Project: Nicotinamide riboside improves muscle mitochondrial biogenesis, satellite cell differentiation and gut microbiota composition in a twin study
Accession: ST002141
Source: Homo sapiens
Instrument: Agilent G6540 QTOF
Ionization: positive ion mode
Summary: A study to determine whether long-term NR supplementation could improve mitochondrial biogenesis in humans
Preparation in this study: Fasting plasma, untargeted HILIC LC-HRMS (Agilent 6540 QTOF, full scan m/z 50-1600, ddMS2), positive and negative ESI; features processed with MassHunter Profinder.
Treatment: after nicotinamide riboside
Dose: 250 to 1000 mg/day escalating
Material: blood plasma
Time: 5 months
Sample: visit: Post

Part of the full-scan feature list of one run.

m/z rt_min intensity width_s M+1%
84.960 8.21 1.3e3 9 -
103.050 8.21 6.7e2 16 -
114.055 8.21 5.4e2 4 -
323.931 8.22 1.4e3 12 -
384.347 8.23 7.1e2 12 -
123.055 8.23 3.9e2 14 -
235.000 8.24 1.5e3 23 -
218.982 8.24 1.1e3 34 -
152.947 8.24 7.8e2 17 -
413.264 8.24 5.3e2 6 -
350.893 8.24 4.6e2 12 -
393.291 8.24 4.0e2 20 -
340.351 8.24 4.0e2 13 -
614.483 8.25 7.1e2 16 -
229.199 8.25 6.9e2 2 -
223.216 8.25 4.5e2 3 -
384.404 8.26 9.0e2 6 -
391.340 8.26 3.8e2 9 -
239.084 8.27 5.4e2 5 -
193.974 8.28 8.6e2 9 -
199.129 8.28 7.4e2 17 -
112.038 8.28 4.6e2 6 -
124.039 8.29 5.9e2 4 -
565.566 8.29 3.9e2 31 -
468.386 8.30 6.2e2 5 -
307.915 8.30 5.1e2 6 -
239.147 8.30 4.7e2 6 -
162.126 8.30 3.8e2 7 -
226.158 8.31 5.5e2 6 -
675.674 8.31 5.2e2 29 -
203.063 8.31 4.8e2 7 -
322.287 8.32 4.4e2 24 -
220.934 8.33 5.3e2 7 -
658.508 8.35 4.6e2 12 -
395.169 8.36 5.0e2 6 -
527.434 8.37 5.5e2 10 -
114.090 8.37 3.9e2 13 -
419.317 8.38 3.7e2 12 -
378.981 8.40 1.0e3 4 -
384.347 8.40 9.2e2 4 -
503.958 8.40 7.1e2 3 -
395.356 8.40 5.3e2 12 -
358.366 8.41 4.0e2 5 -
222.110 8.42 9.7e2 7 -
111.092 8.42 3.8e2 5 -
157.132 8.43 5.1e2 6 -
239.149 8.44 3.9e2 4 -
325.201 8.45 4.5e2 10 -
538.536 8.45 4.2e2 40 -
211.002 8.46 4.6e2 11 -
261.961 8.48 5.6e2 24 -
111.055 8.49 6.0e2 24 -
323.929 8.49 4.7e2 9 -
151.035 8.49 4.6e2 26 -
243.288 8.49 4.4e2 7 -
177.957 8.50 1.2e3 4 -
210.160 8.50 4.9e2 5 -
225.130 8.50 4.1e2 9 -
709.515 8.50 3.8e2 5 -
162.126 8.51 6.2e2 4 -
199.134 8.52 6.2e2 17 -
266.222 8.52 4.7e2 11 -
225.133 8.53 7.0e2 15 -
141.103 8.53 4.6e2 5 -
123.084 8.57 7.8e2 15 -
437.348 8.57 6.4e2 9 -
145.985 8.57 5.1e2 32 -
271.918 8.58 4.0e2 6 -
468.389 8.59 7.2e2 37 -
199.130 8.59 5.9e2 4 -
513.416 8.59 3.8e2 13 -
333.299 8.60 4.1e2 5 -
316.321 8.61 6.0e2 15 -
204.918 8.61 4.3e2 5 -
382.376 8.62 6.7e2 5 -
229.200 8.62 5.1e2 13 -
242.225 8.62 4.8e2 5 -
323.931 8.62 4.1e2 9 -
111.091 8.62 3.8e2 4 -
658.509 8.63 3.8e2 19 -
413.265 8.65 4.2e2 37 -
439.380 8.66 4.0e2 19 -
325.200 8.67 5.6e2 12 -
243.288 8.67 4.5e2 13 -
226.158 8.68 6.2e2 30 -
226.179 8.68 5.6e2 5 -
239.149 8.68 3.9e2 10 -
244.193 8.69 5.1e2 6 -
527.434 8.69 4.4e2 43 -
123.085 8.70 8.6e2 3 -
193.142 8.70 8.2e2 6 -
556.441 8.70 5.2e2 10 -
273.251 8.70 4.6e2 6 -
266.222 8.71 6.1e2 4 -
104.071 8.73 8.8e2 9 -
276.196 8.73 8.5e2 19 -
139.049 8.73 3.9e2 30 -
284.294 8.74 5.6e2 11 -
272.233 8.74 4.8e2 17 -
393.290 8.74 3.8e2 14 -
225.134 8.75 5.6e2 7 -
172.955 8.76 6.0e2 10 -
128.081 8.76 4.0e2 11 -
428.338 8.77 6.9e2 3 -
199.127 8.77 5.4e2 9 -
275.934 8.77 4.9e2 4 -
213.195 8.77 4.3e2 10 -
162.125 8.77 3.7e2 5 -
137.071 8.80 7.4e2 18 -
336.320 8.81 6.3e2 4 -
181.170 8.81 3.8e2 12 -
325.199 8.82 6.1e2 7 -
340.353 8.82 4.9e2 18 -
239.081 8.82 4.7e2 18 -
226.185 8.82 4.0e2 4 -
208.133 8.83 8.5e2 12 -
364.342 8.83 4.8e2 10 -
679.510 8.83 4.4e2 4 -
123.055 8.84 6.1e2 6 -
112.039 8.84 5.9e2 11 -
398.372 8.84 3.8e2 4 -
203.062 8.86 5.9e2 7 -
199.139 8.86 5.4e2 7 -
165.111 8.87 4.5e2 10 -
658.506 8.87 3.7e2 8 -
225.131 8.88 6.2e2 10 -
350.326 8.89 7.3e2 28 -
322.288 8.89 3.9e2 4 -
239.149 8.89 3.8e2 5 -
276.198 8.90 7.4e2 6 -
424.363 8.91 7.2e2 21 -
308.296 8.91 4.4e2 3 -
157.132 8.91 4.3e2 18 -
237.230 8.92 7.2e2 7 -
211.002 8.92 4.4e2 15 -
496.420 8.93 5.8e2 10 -
226.182 8.93 4.5e2 5 -
195.150 8.93 3.8e2 4 -
199.131 8.94 8.2e2 3 -
111.055 8.94 4.8e2 20 -
538.537 8.94 4.2e2 15 -
212.143 8.95 4.7e2 7 -
419.315 8.95 4.6e2 16 -
384.402 8.96 9.1e2 8 -
312.363 8.96 5.0e2 23 -
316.318 8.96 4.6e2 6 -
171.149 8.96 4.5e2 7 -
90.935 8.96 4.1e2 22 -
195.185 8.97 6.7e2 9 -
193.929 8.98 5.0e2 16 -
227.175 9.00 6.6e2 15 -
243.287 9.00 5.4e2 2 -
181.169 9.01 3.8e2 8 -
255.943 9.02 5.0e2 20 -
84.960 9.02 4.9e2 10 -
272.233 9.02 3.7e2 6 -
437.346 9.03 7.1e2 24 -
211.089 9.03 5.2e2 5 -
152.947 9.03 5.0e2 7 -
565.566 9.03 3.9e2 24 -
229.199 9.04 7.0e2 9 -
145.985 9.05 5.0e2 23 -
203.064 9.07 6.4e2 7 -
226.178 9.08 4.7e2 6 -
556.441 9.09 5.4e2 28 -
291.904 9.09 3.8e2 7 -
336.323 9.11 7.4e2 6 -
239.083 9.11 4.5e2 13 -
157.170 9.11 4.1e2 9 -
358.366 9.11 3.9e2 6 -
340.353 9.12 5.9e2 10 -
322.286 9.12 4.7e2 13 -
658.508 9.12 3.9e2 9 -
364.338 9.13 4.6e2 20 -
350.322 9.13 4.2e2 4 -
325.200 9.13 4.1e2 4 -
103.050 9.14 4.8e2 24 -
226.182 9.15 3.7e2 6 -
226.159 9.16 5.2e2 21 -
178.123 9.16 4.5e2 6 -
393.289 9.16 3.9e2 5 -
496.423 9.18 5.8e2 7 -
234.956 9.19 5.4e2 13 -
239.147 9.19 4.9e2 7 -
157.134 9.19 3.8e2 4 -
284.295 9.20 6.0e2 17 -
439.382 9.20 5.2e2 17 -
395.356 9.20 4.2e2 5 -
600.464 9.22 3.7e2 11 -
364.343 9.23 4.3e2 10 -
235.092 9.24 7.4e2 13 -
195.186 9.24 4.5e2 4 -
142.948 9.24 4.1e2 7 -
393.292 9.25 4.6e2 9 -
540.442 9.26 4.4e2 7 -
244.191 9.27 8.8e2 51 -
312.363 9.27 4.2e2 8 -
413.265 9.29 4.5e2 29 -
382.380 9.31 9.6e2 7 -
146.079 9.31 4.9e2 4 -
225.133 9.32 6.5e2 6 -
614.484 9.32 5.8e2 8 -
114.055 9.35 4.6e2 9 -
272.233 9.35 3.7e2 14 -
195.186 9.36 6.2e2 4 -
336.325 9.37 7.2e2 9 -
350.328 9.37 6.4e2 3 -
203.065 9.37 6.2e2 3 -
325.202 9.37 6.1e2 12 -
166.122 9.37 5.1e2 6 -
145.986 9.37 5.0e2 9 -
193.973 9.37 4.4e2 7 -
162.127 9.37 4.0e2 5 -
195.148 9.37 4.0e2 6 -
109.076 9.38 1.3e3 12 -
312.359 9.38 4.9e2 5 -
438.375 9.39 6.8e2 5 -
177.957 9.39 6.1e2 7 -
212.144 9.39 5.9e2 16 -
237.233 9.40 8.3e2 5 -
350.323 9.40 5.8e2 7 -
664.462 9.40 4.7e2 6 -
251.185 9.40 4.6e2 6 -
142.946 9.42 4.7e2 4 -
395.168 9.42 4.0e2 8 -
172.956 9.43 8.5e2 4 -
229.199 9.43 6.4e2 12 -
284.294 9.43 5.2e2 40 -
393.291 9.43 3.9e2 13 -
336.322 9.44 5.2e2 9 -
358.368 9.44 4.1e2 9 -
372.345 9.44 4.0e2 16 -
211.085 9.45 4.6e2 6 -
139.048 9.45 4.3e2 12 -
408.370 9.45 4.1e2 9 -
136.930 9.46 4.5e2 8 -
132.102 9.47 1.1e3 4 -
235.091 9.47 7.1e2 7 -
111.054 9.47 5.7e2 6 -
123.055 9.47 5.1e2 27 -
496.419 9.49 6.0e2 15 -
316.321 9.50 5.2e2 16 -
178.122 9.50 4.4e2 8 -
272.233 9.50 4.4e2 7 -
276.196 9.51 8.0e2 5 -
199.131 9.51 5.6e2 14 -
438.378 9.52 9.6e2 41 -
312.364 9.52 5.4e2 15 -
225.131 9.53 6.8e2 5 -
350.329 9.53 4.5e2 7 -
146.079 9.55 4.0e2 5 -
84.959 9.55 3.9e2 4 -
424.363 9.56 6.0e2 39 -
614.479 9.56 3.8e2 12 -
222.113 9.57 1.1e3 33 -
227.152 9.57 6.0e2 5 -
234.954 9.57 3.9e2 9 -
272.228 9.57 3.8e2 9 -
237.234 9.58 5.6e2 4 -
512.417 9.58 5.2e2 12 -
227.175 9.58 5.1e2 4 -
273.252 9.58 4.4e2 14 -
538.538 9.59 4.0e2 16 -
157.135 9.59 3.7e2 10 -
428.383 9.60 5.6e2 4 -
565.565 9.60 4.5e2 20 -
162.126 9.60 4.1e2 7 -
422.329 9.60 3.9e2 8 -
322.285 9.61 6.6e2 6 -
165.113 9.61 6.1e2 7 -
364.338 9.61 4.1e2 6 -
229.198 9.62 4.4e2 7 -
675.675 9.63 5.5e2 16 -
540.447 9.63 5.2e2 24 -
128.081 9.64 4.1e2 3 -
156.112 9.64 3.7e2 7 -
266.223 9.66 4.8e2 12 -
239.147 9.66 4.0e2 6 -
395.168 9.66 3.8e2 3 -
336.325 9.67 6.8e2 15 -
279.159 9.67 5.3e2 12 -
146.080 9.67 4.5e2 12 -
211.088 9.67 4.4e2 10 -
225.133 9.68 8.8e2 5 -
239.082 9.68 4.0e2 18 -
350.325 9.71 5.2e2 18 -
419.314 9.72 4.7e2 18 -
340.350 9.75 6.0e2 3 -
428.338 9.75 5.5e2 38 -
212.143 9.75 5.4e2 16 -
124.038 9.75 4.5e2 6 -
439.377 9.76 3.7e2 8 -
226.179 9.77 5.1e2 10 -
237.233 9.78 6.1e2 9 -
452.392 9.78 4.6e2 13 -
142.099 9.79 6.0e2 4 -
123.084 9.79 5.7e2 8 -
422.329 9.79 5.3e2 7 -
369.383 9.79 4.6e2 8 -
212.147 9.79 4.1e2 7 -
364.338 9.79 3.8e2 9 -
600.466 9.80 4.9e2 3 -
203.064 9.81 5.9e2 22 -
496.420 9.81 5.2e2 15 -
358.368 9.81 4.1e2 4 -
272.231 9.82 5.1e2 4 -
199.130 9.83 6.9e2 8 -
150.113 9.83 4.9e2 10 -
251.184 9.83 4.8e2 7 -
243.288 9.83 3.8e2 12 -
537.535 9.84 7.7e2 37 -
279.161 9.84 5.4e2 10 -
139.049 9.84 4.6e2 10 -
380.338 9.84 3.8e2 8 -
145.984 9.85 6.2e2 9 -
136.931 9.85 4.0e2 6 -
218.984 9.86 6.6e2 42 -
209.138 9.86 5.9e2 7 -
141.959 9.87 9.8e2 14 -
393.294 9.87 4.9e2 9 -
295.212 9.87 4.1e2 9 -
664.457 9.88 6.9e2 41 -
242.222 9.88 3.7e2 13 -
139.123 9.89 1.0e3 5 -
229.199 9.89 5.5e2 13 -
193.974 9.89 4.1e2 7 -
225.131 9.90 8.6e2 5 -
309.227 9.90 4.2e2 10 -
266.223 9.90 3.8e2 17 -
310.311 9.92 6.3e2 4 -
226.180 9.92 6.1e2 5 -
413.268 9.92 5.4e2 24 -
382.379 9.94 1.0e3 16 -
316.320 9.94 4.1e2 25 -
129.102 9.95 6.0e2 10 -
385.350 9.95 4.0e2 6 -
336.326 9.96 7.1e2 8 -
408.370 9.96 6.5e2 3 -
289.292 9.97 4.5e2 18 -
139.049 9.98 5.4e2 14 -
227.173 9.99 6.5e2 21 -
350.326 10.01 5.6e2 5 -
340.351 10.01 4.8e2 7 -
226.158 10.01 4.4e2 3 -
150.112 10.01 4.2e2 13 -
137.071 10.02 5.1e2 9 -
114.066 10.02 3.7e2 8 -
429.406 10.02 3.7e2 11 -
103.050 10.03 4.8e2 31 -
424.362 10.03 4.8e2 5 -
157.135 10.03 3.9e2 6 -
276.197 10.04 9.4e2 18 -
496.419 10.04 4.9e2 9 -
395.355 10.05 3.6e2 4 -
214.253 10.06 4.2e2 26 -
336.322 10.07 6.0e2 5 -
364.336 10.07 4.1e2 5 -
408.367 10.08 4.9e2 7 -
614.485 10.08 4.6e2 12 -
395.169 10.08 4.6e2 6 -
428.339 10.09 4.4e2 8 -
124.039 10.09 4.3e2 13 -
237.234 10.10 4.1e2 6 -
125.071 10.10 4.0e2 4 -
251.186 10.11 4.9e2 18 -
123.088 10.11 4.8e2 4 -
165.112 10.12 7.2e2 44 -
212.147 10.13 6.6e2 18 -
372.346 10.13 3.9e2 5 -
136.112 10.14 6.9e2 4 -
143.117 10.14 6.1e2 18 -
380.336 10.15 5.5e2 16 -
195.185 10.16 6.2e2 22 -
468.392 10.17 5.9e2 20 -
146.080 10.17 5.8e2 7 -
413.262 10.18 3.8e2 9 -
364.340 10.18 3.8e2 15 -
309.227 10.19 4.4e2 10 -
166.122 10.19 4.0e2 10 -
141.959 10.21 8.5e2 14 -
145.985 10.21 4.6e2 16 -
157.170 10.21 3.7e2 7 -
182.985 10.22 1.2e3 36 -
123.055 10.22 6.8e2 4 -
145.076 10.22 6.1e2 5 -
150.125 10.22 3.7e2 7 -
193.929 10.23 4.5e2 21 -
272.234 10.23 4.4e2 8 -
496.422 10.23 4.2e2 6 -
112.039 10.24 6.0e2 17 -
234.957 10.24 4.6e2 3 -
512.413 10.24 4.2e2 16 -
340.350 10.25 5.4e2 7 -
322.284 10.25 4.6e2 15 -
279.159 10.26 6.1e2 6 -
152.099 10.26 5.3e2 12 -
256.176 10.26 4.6e2 7 -
273.253 10.26 4.3e2 13 -
358.368 10.26 3.7e2 9 -
336.324 10.27 7.2e2 12 -
